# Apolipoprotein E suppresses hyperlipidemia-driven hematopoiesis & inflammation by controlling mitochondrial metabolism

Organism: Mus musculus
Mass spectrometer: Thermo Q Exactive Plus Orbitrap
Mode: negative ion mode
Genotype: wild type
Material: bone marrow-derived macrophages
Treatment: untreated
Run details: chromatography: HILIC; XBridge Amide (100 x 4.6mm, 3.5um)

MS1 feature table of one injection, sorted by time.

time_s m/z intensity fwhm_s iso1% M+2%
351 213.0774 3.5e5 80 - -
351 215.8251 6.2e4 27 - -
351 95.0252 4.7e4 10 - -
353 320.9573 4.9e5 46 - -
353 255.1228 2.7e5 63 - -
353 165.0785 2.3e5 24 - -
353 286.9783 2.0e5 41 - -
353 125.0974 1.8e5 43 - -
353 271.0956 1.7e5 62 - -
353 194.0907 1.2e5 51 - -
353 214.1453 1.1e5 53 - -
353 145.2328 1.1e5 36 - -
353 311.0870 7.9e4 17 - -
353 145.0983 7.3e4 41 - -
353 85.0048 6.4e4 126 - -
353 243.0465 5.7e4 17 - -
353 316.9892 4.9e4 17 - -
355 217.1448 5.1e5 74 - -
355 324.9523 1.8e5 39 - -
355 145.0560 1.1e5 36 - -
355 311.0331 6.4e4 9 - -
355 137.0014 6.1e4 17 - -
355 244.1275 5.7e4 17 - -
355 145.1148 5.4e4 26 - -
356 201.1136 8.5e5 103 - -
356 165.0560 2.1e5 72 - -
356 183.1395 1.5e5 34 - -
356 320.9841 1.3e5 24 - -
356 277.1660 1.0e5 31 - -
356 344.0180 1.0e5 24 - -
356 307.0194 9.2e4 31 - -
356 211.8275 8.3e4 38 - -
356 142.9176 6.6e4 27 - -
356 247.0747 6.2e4 14 - -
356 80.9148 5.8e4 36 - -
356 160.0619 5.2e4 22 - -
358 114.9365 6.5e5 51 - -
358 127.0403 3.3e5 56 - -
358 145.0449 1.8e5 22 - -
358 158.9119 1.7e5 9 - -
358 218.9520 1.5e5 44 - -
358 318.9862 1.4e5 22 - -
358 128.0719 1.4e5 27 - -
358 277.1297 1.3e5 43 - -
358 138.8757 1.3e5 50 - -
358 283.9967 1.1e5 21 - -
358 346.0159 1.0e5 17 - -
358 99.0816 9.8e4 79 - -
358 155.0829 9.4e4 39 - -
358 253.0713 8.7e4 12 - -
358 261.1711 8.1e4 46 - -
358 269.0399 7.0e4 10 - -
358 145.0038 6.9e4 29 - -
358 140.9197 6.6e4 36 - -
358 314.9912 5.4e4 31 - -
358 252.9911 5.0e4 9 - -
358 309.0349 4.7e4 19 - -
360 219.0878 3.1e5 43 - -
360 294.9316 2.8e5 19 - -
360 171.0304 2.0e5 24 - -
360 145.0463 1.7e5 15 - -
360 180.0384 1.4e5 53 - -
360 136.8778 1.3e5 50 - -
360 232.9796 1.1e5 65 - -
360 225.0901 1.0e5 90 - -
360 215.0565 9.7e4 48 - -
360 117.0753 9.5e4 121 - -
360 281.9988 8.9e4 24 - -
360 309.0172 8.7e4 29 - -
360 321.0462 8.5e4 19 - -
360 174.0857 7.9e4 50 - -
360 319.1769 6.8e4 29 - -
360 136.0488 5.0e4 10 - -
362 357.1564 5.7e5 17 20 -
362 296.9295 2.6e5 17 - -
362 197.1551 2.2e5 27 - -
362 289.1297 2.1e5 46 - -
362 135.0203 1.5e5 96 - -
362 235.1190 1.3e5 39 - -
362 275.1504 1.2e5 61 - -
362 444.0528 1.1e5 17 - -
362 273.1711 1.1e5 67 - -
362 442.0549 1.1e5 17 - -
362 162.0856 1.1e5 38 - -
362 263.1140 1.0e5 34 - -
362 287.1141 7.2e4 61 - -
362 225.0754 7.1e4 43 - -
362 323.0435 7.0e4 12 - -
362 401.1635 7.0e4 26 - -
362 386.0287 6.5e4 12 - -
362 275.1867 6.0e4 12 - -
363 126.0563 7.4e5 50 7 -
363 144.0750 3.2e5 67 - -
363 245.1034 2.6e5 50 - -
363 140.9867 2.1e5 36 - -
363 221.0670 9.6e4 44 - -
363 328.1408 8.9e4 12 - -
363 343.1408 8.3e4 53 - -
363 123.0454 6.4e4 34 - -
363 154.0150 6.2e4 22 - -
363 118.0413 5.7e4 19 - -
365 101.0245 2.3e5 87 - -
365 261.0982 1.3e5 38 - -
365 171.9867 7.0e4 17 - -
365 89.0441 4.9e4 29 - -
367 259.1554 1.4e5 56 - -
367 235.9739 1.2e5 94 - -
367 213.8262 1.2e5 26 - -
367 118.0593 7.4e4 9 - -
367 121.9443 6.0e4 12 - -
367 223.0747 5.5e4 14 - -
369 203.0565 5.6e5 33 10 -
369 186.0856 2.7e5 51 - -
369 172.0983 1.8e5 46 - -
369 184.0983 1.1e5 34 - -
369 247.1555 1.1e5 44 - -
369 92.9750 9.0e4 41 - -
369 176.1013 8.9e4 39 - -
369 144.9677 8.6e4 29 - -
369 328.0629 4.9e4 7 - -
370 203.1293 9.2e5 48 - -
370 217.1085 8.4e5 41 14 -
370 201.0772 7.4e5 46 12 -
370 173.0459 6.0e5 38 - -
370 219.1241 5.5e5 31 12 -
370 191.0929 4.0e5 39 - -
370 223.0204 3.4e5 63 - -
370 259.1190 2.8e5 51 - -
370 233.1398 2.3e5 41 - -
370 169.0122 2.2e5 27 - -
370 155.0717 2.1e5 48 - -
370 398.1054 1.5e5 27 - -
370 202.1090 1.3e5 32 - -
370 267.1372 1.1e5 51 - -
370 214.0492 1.1e5 19 - -
370 97.0659 9.0e4 41 - -
370 317.1613 9.0e4 46 - -
370 342.0789 8.4e4 27 - -
370 333.1563 8.0e4 26 - -
370 253.1216 7.8e4 32 - -
370 223.0979 7.5e4 15 - -
370 249.1347 7.5e4 32 - -
370 260.9742 6.8e4 17 - -
370 303.2184 5.9e4 29 - -
370 371.1056 5.7e4 26 - -
370 138.0563 5.6e4 15 - -
370 139.0403 5.1e4 21 - -
372 241.0846 2.5e5 91 - -
372 158.9122 2.5e5 15 - -
372 297.1713 2.3e5 24 - -
372 74.0250 1.9e5 184 - -
372 136.0076 1.5e5 33 - -
372 273.0985 1.1e5 56 - -
372 313.0523 1.0e5 14 - -
372 218.0755 8.6e4 33 - -
372 281.1068 8.3e4 60 - -
372 121.0140 7.9e4 34 - -
372 283.0859 7.6e4 33 - -
372 167.0385 5.5e4 29 - -
372 343.2137 5.2e4 29 - -
374 183.0666 4.8e5 43 - -
374 247.0827 1.7e5 36 - -
374 60.0180 1.2e5 15 - -
374 152.9866 1.2e5 43 - -
374 253.0389 6.7e4 15 - -
374 347.1720 6.3e4 17 - -
374 314.9807 6.2e4 29 - -
374 95.0252 5.3e4 15 - -
375 158.0825 6.2e5 48 - -
375 231.0877 5.6e5 44 - -
375 113.0610 3.1e5 38 - -
375 247.1191 2.3e5 44 - -
375 112.0406 2.2e5 31 - -
375 271.1918 1.7e5 15 - -
375 143.0215 1.6e5 106 - -
375 141.0113 1.6e5 31 - -
375 294.0205 1.3e5 22 - -
375 363.1124 1.3e5 22 - -
375 259.0828 1.1e5 41 - -
375 303.1455 1.1e5 49 - -
375 124.0018 9.4e4 99 - -
375 218.1482 8.1e4 60 - -
375 117.9289 7.9e4 46 - -
375 196.9947 7.6e4 53 - -
375 209.0823 7.0e4 44 - -
375 239.0536 6.9e4 12 - -
375 193.0277 6.5e4 15 - -
375 314.0838 6.4e4 24 - -
375 230.1037 6.4e4 10 - -
375 164.0720 6.2e4 46 - -
375 132.0386 6.0e4 19 - -
375 446.1913 5.3e4 21 - -
377 217.0721 7.3e5 34 - -
377 163.0186 5.0e5 31 - -
377 87.0455 3.9e5 39 - -
377 177.0772 3.7e5 26 - -
377 359.1720 3.1e5 34 21 -
377 295.0861 3.0e5 22 - -
377 160.9117 2.3e5 53 - -
377 205.0721 2.3e5 34 - -
377 329.0472 2.2e5 20 - -
377 252.9790 2.0e5 27 - -
377 184.0386 1.9e5 17 - -
377 275.1139 1.4e5 46 - -
377 263.1503 1.4e5 38 - -
377 225.0440 1.3e5 22 - -
377 177.0230 1.2e5 15 - -
377 204.1325 1.2e5 43 - -
377 124.9995 1.1e5 44 - -
377 202.1170 9.5e4 104 - -
377 249.0984 8.9e4 38 - -
377 158.9953 8.8e4 92 - -
377 243.0102 6.4e4 17 - -
377 327.1459 6.4e4 53 - -
377 327.0675 6.4e4 17 - -
377 83.0507 5.5e4 14 - -
377 219.0514 5.3e4 14 - -
377 170.0826 5.2e4 10 - -
377 356.9822 4.5e4 12 - -
379 175.0615 5.8e5 39 - -
379 85.0300 4.1e5 113 - -
379 233.1034 3.4e5 44 - -
379 275.0363 2.8e5 29 - -
379 151.0615 2.7e5 21 - -
379 341.1616 1.9e5 27 - -
379 148.0618 1.6e5 19 - -
379 399.0896 1.5e5 17 - -
379 337.1333 1.2e5 22 - -
379 188.0933 1.1e5 27 - -
379 271.0414 1.0e5 19 - -
379 145.0146 1.0e5 41 - -
379 180.0881 9.9e4 29 - -
379 240.0461 9.6e4 21 - -
379 293.0278 9.1e4 17 - -
379 300.0400 8.3e4 25 - -
379 245.0670 7.7e4 24 - -
379 275.1867 7.3e4 14 - -
379 186.0356 7.3e4 14 - -
379 354.9855 6.6e4 14 - -
379 221.1034 6.5e4 26 - -
379 202.0725 6.3e4 26 - -
379 141.0625 6.0e4 82 - -
379 138.0199 5.8e4 19 - -
379 216.0962 5.8e4 24 - -
379 131.0665 5.5e4 29 - -
380 189.0408 3.0e5 31 - -
380 217.0117 2.1e5 118 - -
380 199.0617 2.0e5 50 - -
380 141.0123 1.5e5 37 - -
380 259.0412 8.1e4 19 - -
380 277.0966 8.1e4 29 - -
380 186.0775 8.0e4 60 - -
380 122.9857 7.9e4 21 - -
380 331.0441 7.5e4 19 - -
380 156.9858 5.6e4 15 - -
382 131.0352 1.0e6 26 - -
382 175.0979 8.1e5 46 - -
382 189.0772 7.6e5 36 11 -
382 143.0352 7.1e5 27 - -
382 241.0308 7.1e5 89 - -
382 250.9819 5.4e5 27 - -
382 205.1085 5.0e5 39 12 -
382 134.0475 5.0e5 20 - -
382 261.1347 3.8e5 41 14 -
382 127.8976 3.1e5 55 - -
382 243.0278 2.8e5 85 - -
382 238.0492 2.8e5 21 - -
382 240.0284 1.8e5 15 - -
382 190.9707 1.8e5 15 - -
382 158.0462 1.7e5 44 - -
382 238.9943 1.6e5 90 - -
382 141.0559 1.6e5 41 - -
382 127.0015 1.6e5 72 - -
382 293.0701 1.5e5 22 - -
382 286.9124 1.4e5 17 - -
382 192.9677 1.3e5 17 - -
382 99.0088 1.3e5 39 - -
382 171.0434 1.3e5 10 - -
382 300.0681 1.3e5 27 - -
382 114.0199 1.2e5 39 - -
382 154.0513 1.2e5 34 - -
382 113.0246 1.1e5 60 - -
382 191.0565 1.1e5 41 - -
382 140.8426 1.0e5 27 - -
382 319.0082 9.4e4 29 - -
382 283.0290 9.2e4 31 - -
382 233.0670 9.1e4 33 - -
382 273.0569 8.7e4 31 - -
382 211.0591 7.7e4 10 - -
382 328.9595 6.9e4 17 - -
382 119.0316 6.9e4 26 - -
382 61.0205 5.9e4 80 - -
382 118.8996 5.7e4 15 - -
382 165.0561 5.2e4 12 - -
382 163.0616 4.8e4 12 - -
384 125.9003 9.9e5 34 - -
384 277.0076 8.9e5 22 6 72
384 208.9350 8.6e5 21 - -
384 127.0767 6.1e5 37 - -
384 173.0046 6.1e5 22 - -
384 98.0248 3.6e5 32 - -
384 292.0234 3.6e5 29 - -
384 135.9713 3.5e5 36 - -
384 169.0510 3.4e5 51 - -
384 210.9320 3.4e5 21 - -
384 172.9583 3.3e5 82 - -
384 130.9575 3.0e5 94 - -
384 175.0016 2.2e5 19 - -
384 112.9858 2.2e5 56 - -
384 195.0878 2.2e5 20 - -
384 167.8779 1.3e5 27 - -
384 132.9546 1.3e5 94 - -
384 277.0333 1.2e5 29 - -
384 281.0015 1.1e5 19 - -
384 169.8778 1.1e5 29 - -
384 236.9715 9.1e4 75 - -
384 303.2336 9.1e4 49 - -
384 170.0463 8.5e4 27 - -
384 243.0463 7.0e4 24 - -
384 191.1081 6.6e4 41 - -
384 188.0569 6.5e4 22 - -
384 136.0488 6.4e4 15 - -
384 306.0238 6.4e4 15 - -
384 373.1101 6.0e4 8 - -
384 238.9788 5.9e4 7 - -
384 232.0911 5.5e4 19 - -
384 204.0518 5.3e4 8 - -
384 237.0905 5.2e4 14 - -
384 149.0610 4.8e4 12 - -
386 201.0259 1.2e6 78 10 15
386 192.0670 1.1e6 50 9 -
386 122.9760 8.0e5 39 - -
386 136.8919 4.4e5 8 - -
386 279.0394 4.3e5 10 - -
386 130.0593 3.0e5 36 - -
386 165.0196 2.4e5 27 - -
386 373.1517 2.0e5 14 - -
386 287.1504 1.8e5 42 - -
386 136.9915 1.8e5 121 - -
386 207.0433 1.7e5 22 - -
386 99.0452 1.5e5 44 - -
386 194.9061 1.3e5 10 - -
386 251.0690 1.3e5 20 - -
386 228.0436 1.3e5 7 - -
386 281.0364 1.2e5 8 - -
386 235.0615 1.2e5 10 - -
386 299.0068 1.0e5 58 - -
386 297.1351 9.1e4 14 - -
386 375.1670 9.1e4 39 - -
386 236.9532 8.9e4 15 - -
386 181.0509 8.7e4 34 - -
386 297.1114 8.1e4 10 - -
386 329.1979 7.3e4 20 - -
386 281.1164 6.7e4 15 - -
386 299.1870 6.0e4 30 - -
386 160.0618 4.7e4 22 - -
387 114.0562 5.4e5 375 - -
387 83.0255 3.2e5 49 - -
387 170.8335 2.8e5 27 - -
387 314.1250 2.7e5 8 - -
387 96.9698 2.4e5 10 - -
387 273.1347 2.2e5 60 - -
387 168.8366 1.7e5 12 - -
387 141.0119 1.5e5 36 - -
387 195.8112 1.3e5 8 - -
387 345.1563 7.0e4 36 - -
387 345.1926 5.9e4 8 - -
387 174.8294 5.8e4 12 - -
387 270.9847 5.4e4 7 - -
389 357.1564 2.4e5 12 - -
389 118.0593 2.2e5 15 - -
389 170.9972 1.6e5 24 - -
389 172.8304 1.4e5 24 - -
389 239.0600 1.1e5 14 - -
389 299.1507 1.1e5 42 - -
391 161.0459 3.8e5 39 - -
391 189.8618 2.3e5 15 - -
391 285.0378 2.0e5 12 - -
391 321.0149 1.0e5 12 - -
391 218.0068 9.8e4 73 - -
391 239.1057 9.5e4 36 - -
391 313.1663 9.1e4 27 - -
391 193.8547 8.4e4 15 - -
391 258.1350 7.8e4 19 - -
391 272.1508 7.4e4 19 - -
391 175.0787 5.9e4 7 - -
391 139.0516 4.9e4 32 - -
392 158.9393 9.9e5 29 - -
392 526.1660 6.4e5 12 33 -
392 135.0315 4.1e5 19 - -
392 234.9762 2.3e5 97 - -
392 161.9360 2.1e5 20 - -
392 191.8588 1.7e5 14 - -
392 137.0247 1.5e5 34 - -
392 301.1662 1.4e5 41 - -
392 223.0807 8.4e4 17 - -
392 287.0349 7.6e4 7 - -
392 156.9450 7.1e4 15 - -
392 89.0441 4.3e4 10 - -
394 179.0353 8.7e5 20 - -
